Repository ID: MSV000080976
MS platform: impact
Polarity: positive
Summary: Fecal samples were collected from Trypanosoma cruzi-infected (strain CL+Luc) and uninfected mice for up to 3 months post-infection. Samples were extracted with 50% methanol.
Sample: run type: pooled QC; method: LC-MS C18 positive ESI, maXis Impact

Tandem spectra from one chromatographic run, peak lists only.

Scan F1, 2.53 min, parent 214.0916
84.967 | 23; 124.979 | 9; 130.074 | 9; 133.986 | 35; 134.984 | 9; 142.990 | 37; 143.990 | 11; 156.052 | 7; 156.090 | 8; 170.972 | 6; 172.976 | 7; 174.989 | 12; 176.947 | 7; 184.044 | 11; 186.060 | 69; 202.055 | 9; 212.075 | 30; 214.092 | 100

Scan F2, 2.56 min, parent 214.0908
84.968 | 30; 124.980 | 15; 130.072 | 14; 133.986 | 30; 142.992 | 39; 156.053 | 10; 158.067 | 13; 158.932 | 7; 159.001 | 6; 170.970 | 6; 174.992 | 9; 184.042 | 8; 184.078 | 6; 186.012 | 6; 186.060 | 66; 202.051 | 11; 212.075 | 19; 214.091 | 100

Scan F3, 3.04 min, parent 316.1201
184.083 | 5; 198.097 | 53; 199.095 | 6; 212.112 | 10; 240.106 | 100; 241.109 | 14; 272.133 | 23; 273.136 | 7

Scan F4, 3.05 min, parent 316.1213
198.096 | 100; 199.099 | 10; 212.112 | 13; 240.106 | 85; 241.108 | 7; 272.133 | 43; 273.127 | 4

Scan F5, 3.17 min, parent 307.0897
93.042 | 17; 95.067 | 11; 96.075 | 13; 108.052 | 17; 120.050 | 50; 122.078 | 7; 123.086 | 55; 124.093 | 100; 136.045 | 28; 148.057 | 57; 184.013 | 49; 186.038 | 21; 204.048 | 73; 213.119 | 11; 238.093 | 7; 241.113 | 51; 269.930 | 7; 307.091 | 79

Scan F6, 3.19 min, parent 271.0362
92.057 | 73; 93.059 | 4; 108.051 | 100; 109.054 | 6; 110.067 | 10; 116.034 | 14; 120.062 | 5; 156.017 | 94; 157.020 | 4

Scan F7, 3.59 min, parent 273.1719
92.056 | 16; 108.051 | 33; 116.036 | 6; 156.018 | 16; 173.012 | 6; 198.936 | 11; 216.945 | 23; 234.957 | 100; 250.941 | 5; 252.967 | 23; 253.968 | 5; 260.926 | 5; 269.922 | 5; 273.171 | 49

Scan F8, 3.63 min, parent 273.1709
92.057 | 15; 108.051 | 20; 110.063 | 6; 156.016 | 27; 198.936 | 14; 216.946 | 12; 234.955 | 100; 235.952 | 6; 252.966 | 24; 260.919 | 4; 273.172 | 26

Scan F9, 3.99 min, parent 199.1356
106.996 | 6; 125.010 | 12; 138.968 | 14; 140.965 | 17; 156.980 | 33; 158.976 | 34; 170.970 | 5; 174.989 | 100; 175.978 | 5; 176.987 | 79; 193.002 | 7; 194.917 | 6; 194.996 | 21

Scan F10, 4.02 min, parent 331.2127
258.909 | 2; 290.912 | 3; 299.910 | 3; 329.198 | 11; 331.213 | 100

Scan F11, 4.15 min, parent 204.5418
70.983 | 12; 81.053 | 18; 92.057 | 60; 93.064 | 30; 108.051 | 100; 131.066 | 16; 132.070 | 20; 140.023 | 17; 156.017 | 44; 156.984 | 24; 159.085 | 14; 161.053 | 30; 170.059 | 60; 172.093 | 32; 174.990 | 32; 180.013 | 13; 194.029 | 41; 198.024 | 31

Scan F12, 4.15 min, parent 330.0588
92.054 | 18; 108.051 | 62; 127.057 | 13; 154.066 | 14; 155.075 | 7; 156.017 | 56; 156.083 | 100; 157.087 | 9; 212.042 | 14; 214.093 | 14; 230.052 | 18; 232.000 | 9; 245.112 | 16; 248.059 | 12; 250.010 | 13; 306.066 | 10; 311.082 | 29; 324.077 | 12
